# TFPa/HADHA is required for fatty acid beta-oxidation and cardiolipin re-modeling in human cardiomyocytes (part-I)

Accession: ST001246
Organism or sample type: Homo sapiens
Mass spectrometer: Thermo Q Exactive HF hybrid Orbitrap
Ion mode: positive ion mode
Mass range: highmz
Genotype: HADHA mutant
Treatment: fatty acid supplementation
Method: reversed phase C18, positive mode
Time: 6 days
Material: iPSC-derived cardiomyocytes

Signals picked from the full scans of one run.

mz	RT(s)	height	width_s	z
1688.113	288	1.0e5	4	1
1469.116	288	6.3e4	3	-
1283.801	288	6.2e4	2	-
1743.139	288	5.8e4	2	-
1472.072	288	4.7e4	4	-
1350.306	288	4.7e4	3	2
1679.129	288	4.5e4	3	-
1654.126	288	1.2e5	2	-
1793.589	288	5.7e4	2	1
1559.122	288	5.2e4	2	-
1598.123	288	5.5e4	2	-
1584.129	289	1.9e5	2	-
1615.151	289	1.8e5	2	-
1271.782	289	8.6e4	3	-
1555.093	289	7.1e4	2	-
1511.155	291	2.9e5	4	1
1628.097	291	2.8e5	6	-
1552.124	291	2.5e5	3	-
1520.126	291	1.5e5	2	-
1714.095	291	3.1e5	3	1
1639.619	291	3.0e5	2	-
1586.611	291	2.9e5	3	1
1566.585	291	2.8e5	4	-
1446.045	291	2.4e5	3	-
1977.889	291	2.2e5	2	1
1614.606	291	2.2e5	2	1
1989.372	291	1.8e5	4	-
1485.139	291	1.8e5	4	1
1494.065	291	1.7e5	3	-
1638.605	291	1.3e5	3	-
1717.121	292	2.4e5	3	1
1602.608	292	2.3e5	3	-
1600.619	292	1.9e5	3	-
1525.607	292	1.8e5	4	-
1200.810	292	9.3e4	3	2
1978.382	292	8.2e4	4	2
1613.591	292	7.6e4	3	-
1579.599	292	2.2e5	4	1
1966.393	292	1.9e5	3	2
1626.601	292	1.3e5	3	-
1960.861	292	7.9e4	2	-
1210.805	292	6.5e4	3	-
1511.049	293	3.3e5	2	-
1495.073	293	3.3e5	3	-
1525.115	293	3.2e5	3	-
1625.082	293	2.7e5	5	-
1604.095	293	2.7e5	3	1
1940.380	293	2.4e5	10	1
1208.842	293	2.3e5	2	-
1954.383	293	2.1e5	3	-
1557.583	293	1.8e5	3	1
1989.870	293	1.6e5	3	-
1470.031	293	2.2e5	4	-
1542.245	293	1.4e5	3	-
1639.149	294	3.2e5	4	1
1962.884	294	1.9e5	9	-
1584.594	294	1.5e5	3	-
1555.594	294	1.3e5	2	-
1981.884	294	1.2e5	5	-
1626.092	294	3.0e5	3	1
1463.152	294	2.6e5	6	-
1949.869	294	2.1e5	4	-
1981.402	294	1.9e5	3	-
1974.884	294	1.9e5	5	-
1976.875	294	1.8e5	10	-
1209.847	294	1.7e5	4	-
1676.108	295	3.1e5	7	1
1525.160	295	2.8e5	3	-
1601.077	295	2.8e5	7	-
1496.050	295	2.8e5	2	-
1929.879	295	2.7e5	2	-
1967.896	295	2.6e5	3	-
1585.139	295	2.5e5	3	-
1479.112	295	2.3e5	2	-
1954.883	295	2.3e5	6	-
1936.878	295	2.3e5	8	-
1577.109	295	2.0e5	4	-
1925.873	295	2.0e5	11	-
1968.398	295	1.8e5	6	-
1531.586	295	9.7e4	8	-
1517.953	295	3.4e5	4	-
1902.389	295	2.6e5	3	-
1904.887	295	2.5e5	3	1
1938.376	295	2.4e5	5	-
1956.902	295	2.4e5	6	-
1514.613	295	1.9e5	4	-
1945.892	296	2.0e5	6	1
1560.603	296	1.8e5	3	-
1966.367	296	1.7e5	3	-
1548.598	296	1.6e5	5	-
1957.392	296	2.4e5	7	-
1971.886	296	1.6e5	5	1
1603.613	296	1.4e5	8	-
1488.105	296	8.0e4	4	-
1567.601	297	3.4e5	5	-
1901.877	297	3.3e5	3	-
1944.406	297	2.9e5	4	-
1947.381	297	2.5e5	4	1
1941.879	297	2.4e5	9	2
1590.603	297	2.2e5	4	-
